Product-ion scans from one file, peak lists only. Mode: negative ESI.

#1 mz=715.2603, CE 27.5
> mass_to_charge 96.959; I 292
> mass_to_charge 212.047; I 67
> mass_to_charge 213.054; I 67
> mass_to_charge 225.055; I 111
> mass_to_charge 227.071; I 56
> mass_to_charge 240.042; I 379
> mass_to_charge 240.079; I 128
> mass_to_charge 241.050; I 282
> mass_to_charge 255.066; I 999
> mass_to_charge 256.073; I 318
> mass_to_charge 270.089; I 755
> mass_to_charge 271.097; I 732
> mass_to_charge 272.101; I 57
> mass_to_charge 301.108; I 733
> mass_to_charge 302.112; I 70
> mass_to_charge 591.134; I 47

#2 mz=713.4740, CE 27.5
> mass_to_charge 59.012; I 9
> mass_to_charge 71.082; I 6
> mass_to_charge 101.023; I 5
> mass_to_charge 677.496; I 36
> mass_to_charge 678.502; I 7
> mass_to_charge 713.474; I 999

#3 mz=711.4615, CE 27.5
> mass_to_charge 61.987; I 253
> mass_to_charge 78.958; I 999
> mass_to_charge 81.036; I 149
> mass_to_charge 96.968; I 150
> mass_to_charge 152.995; I 830
> mass_to_charge 279.233; I 685
> mass_to_charge 295.228; I 365
> mass_to_charge 349.202; I 149
> mass_to_charge 415.225; I 503
> mass_to_charge 431.219; I 449
> mass_to_charge 694.352; I 194
> mass_to_charge 711.461; I 505

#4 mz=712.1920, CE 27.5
> mass_to_charge 59.013; I 135
> mass_to_charge 71.013; I 115
> mass_to_charge 85.028; I 86
> mass_to_charge 89.023; I 68
> mass_to_charge 101.023; I 133
> mass_to_charge 120.011; I 48
> mass_to_charge 137.006; I 52
> mass_to_charge 149.006; I 112
> mass_to_charge 151.039; I 75
> mass_to_charge 176.071; I 999
> mass_to_charge 177.074; I 51
> mass_to_charge 329.070; I 74
> mass_to_charge 338.124; I 290
> mass_to_charge 382.114; I 49
> mass_to_charge 416.102; I 789
> mass_to_charge 417.105; I 65

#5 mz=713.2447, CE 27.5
> mass_to_charge 134.036; I 80
> mass_to_charge 136.015; I 105
> mass_to_charge 146.036; I 410
> mass_to_charge 149.060; I 54
> mass_to_charge 151.039; I 194
> mass_to_charge 160.015; I 72
> mass_to_charge 161.060; I 166
> mass_to_charge 164.047; I 292
> mass_to_charge 176.011; I 243
> mass_to_charge 179.071; I 930
> mass_to_charge 191.034; I 234
> mass_to_charge 209.045; I 155
> mass_to_charge 341.104; I 103
> mass_to_charge 371.113; I 999
> mass_to_charge 372.117; I 115
> mass_to_charge 401.102; I 67
> mass_to_charge 431.149; I 123
> mass_to_charge 461.160; I 84

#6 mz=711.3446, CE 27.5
> mass_to_charge 59.012; I 999
> mass_to_charge 71.012; I 79
> mass_to_charge 85.028; I 50
> mass_to_charge 101.023; I 87
> mass_to_charge 113.023; I 44
> mass_to_charge 235.118; I 164
> mass_to_charge 277.129; I 91

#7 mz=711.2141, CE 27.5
> mass_to_charge 59.013; I 999
> mass_to_charge 69.922; I 43
> mass_to_charge 71.013; I 83
> mass_to_charge 85.028; I 46
> mass_to_charge 101.023; I 55
> mass_to_charge 116.927; I 41
> mass_to_charge 161.045; I 46
> mass_to_charge 269.104; I 100
> mass_to_charge 311.113; I 53

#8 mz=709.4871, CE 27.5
> mass_to_charge 81.033; I 234
> mass_to_charge 83.049; I 596
> mass_to_charge 98.024; I 90
> mass_to_charge 125.071; I 93
> mass_to_charge 224.177; I 141
> mass_to_charge 225.160; I 300
> mass_to_charge 451.329; I 219
> mass_to_charge 559.397; I 75
> mass_to_charge 595.418; I 75
> mass_to_charge 665.493; I 75
> mass_to_charge 673.467; I 599
> mass_to_charge 674.465; I 166
> mass_to_charge 675.481; I 584
> mass_to_charge 676.483; I 364
> mass_to_charge 677.495; I 386
> mass_to_charge 691.476; I 999
> mass_to_charge 692.478; I 301
> mass_to_charge 709.482; I 192

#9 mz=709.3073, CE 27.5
> mass_to_charge 108.021; I 291
> mass_to_charge 109.029; I 124
> mass_to_charge 152.011; I 627
> mass_to_charge 241.071; I 43
> mass_to_charge 417.104; I 999
> mass_to_charge 418.107; I 91

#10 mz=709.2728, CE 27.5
> mass_to_charge 85.028; I 116
> mass_to_charge 122.060; I 335
> mass_to_charge 134.060; I 241
> mass_to_charge 136.076; I 537
> mass_to_charge 164.071; I 927
> mass_to_charge 191.082; I 134
> mass_to_charge 206.082; I 168
> mass_to_charge 233.093; I 441
> mass_to_charge 251.103; I 400
> mass_to_charge 271.109; I 133
> mass_to_charge 301.120; I 141
> mass_to_charge 337.152; I 149
> mass_to_charge 381.145; I 641
> mass_to_charge 425.135; I 356
> mass_to_charge 457.162; I 796
> mass_to_charge 649.252; I 272
> mass_to_charge 691.261; I 605
> mass_to_charge 709.273; I 999

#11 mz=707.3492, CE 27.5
> mass_to_charge 59.012; I 224
> mass_to_charge 71.013; I 159
> mass_to_charge 89.023; I 151
> mass_to_charge 101.023; I 122
> mass_to_charge 113.023; I 62
> mass_to_charge 119.034; I 40
> mass_to_charge 291.197; I 285
> mass_to_charge 309.207; I 999
> mass_to_charge 310.210; I 84
> mass_to_charge 397.135; I 198
> mass_to_charge 415.145; I 181
> mass_to_charge 707.349; I 159

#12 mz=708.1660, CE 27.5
> mass_to_charge 59.012; I 106
> mass_to_charge 71.013; I 63
> mass_to_charge 80.964; I 236
> mass_to_charge 89.023; I 57
> mass_to_charge 96.959; I 738
> mass_to_charge 101.023; I 45
> mass_to_charge 106.029; I 184
> mass_to_charge 176.985; I 60
> mass_to_charge 185.986; I 117
> mass_to_charge 366.050; I 999
> mass_to_charge 367.054; I 66

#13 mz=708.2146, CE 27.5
> mass_to_charge 72.992; I 43
> mass_to_charge 105.018; I 999
> mass_to_charge 117.033; I 44
> mass_to_charge 119.049; I 121
> mass_to_charge 145.029; I 206
> mass_to_charge 163.039; I 224
> mass_to_charge 251.056; I 193

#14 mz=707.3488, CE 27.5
> mass_to_charge 59.012; I 292
> mass_to_charge 71.013; I 212
> mass_to_charge 85.028; I 63
> mass_to_charge 87.008; I 47
> mass_to_charge 89.023; I 170
> mass_to_charge 101.023; I 142
> mass_to_charge 111.080; I 95
> mass_to_charge 113.023; I 61
> mass_to_charge 119.034; I 48
> mass_to_charge 179.056; I 44
> mass_to_charge 197.118; I 333
> mass_to_charge 211.133; I 58
> mass_to_charge 291.197; I 238
> mass_to_charge 309.207; I 999
> mass_to_charge 310.210; I 91
> mass_to_charge 397.135; I 234
> mass_to_charge 415.145; I 288
> mass_to_charge 707.348; I 111

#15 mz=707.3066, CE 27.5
> mass_to_charge 61.987; I 66
> mass_to_charge 133.028; I 173
> mass_to_charge 175.039; I 55
> mass_to_charge 284.033; I 63
> mass_to_charge 285.040; I 160
> mass_to_charge 297.040; I 266
> mass_to_charge 298.048; I 162
> mass_to_charge 299.056; I 272
> mass_to_charge 311.056; I 68
> mass_to_charge 327.051; I 999
> mass_to_charge 328.054; I 105
> mass_to_charge 339.051; I 96
> mass_to_charge 357.061; I 512
> mass_to_charge 358.065; I 56
> mass_to_charge 429.080; I 56
> mass_to_charge 689.297; I 71
> mass_to_charge 707.307; I 524

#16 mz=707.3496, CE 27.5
> mass_to_charge 59.013; I 246
> mass_to_charge 71.013; I 147
> mass_to_charge 89.023; I 147
> mass_to_charge 101.023; I 120
> mass_to_charge 113.023; I 67
> mass_to_charge 165.128; I 41
> mass_to_charge 179.056; I 41
> mass_to_charge 197.118; I 118
> mass_to_charge 247.206; I 50
> mass_to_charge 291.197; I 474
> mass_to_charge 292.200; I 46
> mass_to_charge 309.207; I 999
> mass_to_charge 310.210; I 79
> mass_to_charge 397.135; I 197
> mass_to_charge 415.145; I 274
> mass_to_charge 707.352; I 58

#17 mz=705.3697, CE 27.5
> mass_to_charge 59.012; I 97
> mass_to_charge 61.987; I 49
> mass_to_charge 71.012; I 89
> mass_to_charge 83.049; I 51
> mass_to_charge 89.023; I 46
> mass_to_charge 101.023; I 74
> mass_to_charge 163.112; I 43
> mass_to_charge 165.127; I 98
> mass_to_charge 183.138; I 999
> mass_to_charge 184.142; I 50
> mass_to_charge 209.118; I 569
> mass_to_charge 227.128; I 117
> mass_to_charge 253.093; I 68
> mass_to_charge 341.234; I 54
> mass_to_charge 673.343; I 752
> mass_to_charge 674.347; I 142
> mass_to_charge 705.378; I 49

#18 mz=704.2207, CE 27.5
> mass_to_charge 59.012; I 74
> mass_to_charge 61.987; I 999

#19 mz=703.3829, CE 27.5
> mass_to_charge 61.987; I 719
> mass_to_charge 71.067; I 999
> mass_to_charge 78.958; I 524
> mass_to_charge 99.985; I 496
> mass_to_charge 168.027; I 430
> mass_to_charge 240.288; I 495
> mass_to_charge 255.233; I 621
> mass_to_charge 270.838; I 459
> mass_to_charge 273.939; I 438
> mass_to_charge 277.212; I 470

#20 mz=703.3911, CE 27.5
> mass_to_charge 59.012; I 498
> mass_to_charge 71.013; I 439
> mass_to_charge 85.028; I 101
> mass_to_charge 87.008; I 106
> mass_to_charge 89.023; I 430
> mass_to_charge 97.028; I 97
> mass_to_charge 101.023; I 354
> mass_to_charge 113.023; I 198
> mass_to_charge 119.034; I 150
> mass_to_charge 125.023; I 164
> mass_to_charge 161.045; I 83
> mass_to_charge 179.055; I 82
> mass_to_charge 235.082; I 164
> mass_to_charge 305.248; I 999
> mass_to_charge 306.252; I 124
> mass_to_charge 397.135; I 886
> mass_to_charge 398.138; I 71
> mass_to_charge 415.145; I 348

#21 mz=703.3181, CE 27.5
> mass_to_charge 59.012; I 359
> mass_to_charge 71.013; I 291
> mass_to_charge 72.992; I 208
> mass_to_charge 75.007; I 125
> mass_to_charge 87.007; I 224
> mass_to_charge 99.008; I 131
> mass_to_charge 101.023; I 156
> mass_to_charge 112.987; I 238
> mass_to_charge 115.003; I 261
> mass_to_charge 142.998; I 202
> mass_to_charge 174.016; I 984
> mass_to_charge 175.024; I 354
> mass_to_charge 179.056; I 242
> mass_to_charge 253.093; I 211
> mass_to_charge 293.212; I 999
> mass_to_charge 345.206; I 106
> mass_to_charge 497.275; I 184
> mass_to_charge 585.292; I 149

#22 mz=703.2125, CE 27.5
> mass_to_charge 59.012; I 41
> mass_to_charge 71.012; I 77
> mass_to_charge 78.985; I 60
> mass_to_charge 79.956; I 138
> mass_to_charge 80.964; I 618
> mass_to_charge 87.007; I 53
> mass_to_charge 94.980; I 158
> mass_to_charge 122.974; I 55
> mass_to_charge 134.975; I 42
> mass_to_charge 148.990; I 36
> mass_to_charge 152.985; I 58
> mass_to_charge 164.985; I 112
> mass_to_charge 206.996; I 38
> mass_to_charge 225.007; I 264
> mass_to_charge 471.153; I 39
> mass_to_charge 527.179; I 72
> mass_to_charge 643.192; I 44
> mass_to_charge 703.212; I 999

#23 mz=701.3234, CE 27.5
> mass_to_charge 59.013; I 357
> mass_to_charge 61.987; I 81
> mass_to_charge 71.013; I 325
> mass_to_charge 73.028; I 69
> mass_to_charge 87.008; I 93
> mass_to_charge 89.023; I 544
> mass_to_charge 101.023; I 215
> mass_to_charge 113.023; I 89
> mass_to_charge 150.067; I 122
> mass_to_charge 163.075; I 76
> mass_to_charge 183.138; I 96
> mass_to_charge 211.133; I 999
> mass_to_charge 387.254; I 72
> mass_to_charge 397.135; I 699
> mass_to_charge 415.145; I 231
> mass_to_charge 497.278; I 199
> mass_to_charge 539.285; I 347
> mass_to_charge 609.275; I 185

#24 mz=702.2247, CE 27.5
> mass_to_charge 57.033; I 223
> mass_to_charge 59.012; I 82
> mass_to_charge 71.012; I 84
> mass_to_charge 83.013; I 82
> mass_to_charge 85.028; I 999
> mass_to_charge 101.023; I 68
> mass_to_charge 111.007; I 374
> mass_to_charge 115.075; I 132
> mass_to_charge 129.018; I 533
> mass_to_charge 187.023; I 55
> mass_to_charge 205.035; I 488
> mass_to_charge 223.046; I 45
> mass_to_charge 321.119; I 528
> mass_to_charge 322.121; I 43
> mass_to_charge 546.224; I 40

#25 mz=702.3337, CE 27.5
> mass_to_charge 61.987; I 999

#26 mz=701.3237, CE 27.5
> mass_to_charge 59.012; I 312
> mass_to_charge 71.012; I 245
> mass_to_charge 73.028; I 49
> mass_to_charge 85.028; I 65
> mass_to_charge 87.008; I 51
> mass_to_charge 89.023; I 250
> mass_to_charge 101.023; I 187
> mass_to_charge 113.023; I 108
> mass_to_charge 119.034; I 78
> mass_to_charge 183.139; I 67
> mass_to_charge 211.133; I 999
> mass_to_charge 212.137; I 62
> mass_to_charge 231.124; I 57
> mass_to_charge 235.082; I 73
> mass_to_charge 397.135; I 703
> mass_to_charge 398.138; I 60
> mass_to_charge 415.145; I 249
> mass_to_charge 609.275; I 174

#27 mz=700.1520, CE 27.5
> mass_to_charge 59.012; I 76
> mass_to_charge 61.987; I 999

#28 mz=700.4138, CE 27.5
> mass_to_charge 61.987; I 999

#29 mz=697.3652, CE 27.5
> mass_to_charge 59.013; I 176
> mass_to_charge 71.013; I 123
> mass_to_charge 85.028; I 58
> mass_to_charge 89.023; I 73
> mass_to_charge 97.065; I 52
> mass_to_charge 101.023; I 78
> mass_to_charge 113.023; I 48
> mass_to_charge 179.056; I 52
> mass_to_charge 257.176; I 89
> mass_to_charge 355.248; I 84
> mass_to_charge 373.259; I 155
> mass_to_charge 517.301; I 499
> mass_to_charge 518.306; I 80
> mass_to_charge 535.312; I 999
> mass_to_charge 536.315; I 145

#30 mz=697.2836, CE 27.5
> mass_to_charge 59.013; I 157
> mass_to_charge 61.987; I 108
> mass_to_charge 78.958; I 999
> mass_to_charge 152.995; I 862
> mass_to_charge 156.006; I 93
> mass_to_charge 171.006; I 267
> mass_to_charge 174.016; I 153
> mass_to_charge 295.228; I 573
> mass_to_charge 307.229; I 111
> mass_to_charge 333.207; I 142
> mass_to_charge 523.267; I 638
> mass_to_charge 561.246; I 161
> mass_to_charge 579.256; I 151
> mass_to_charge 617.272; I 99
> mass_to_charge 635.284; I 108
> mass_to_charge 661.263; I 222
> mass_to_charge 679.274; I 330
> mass_to_charge 697.284; I 443

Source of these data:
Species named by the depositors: Passiflora edulis
Acquired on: Q Exactive
Study: Reference metabolome of Passiflora edulis, several tissues, redundant spectra removed
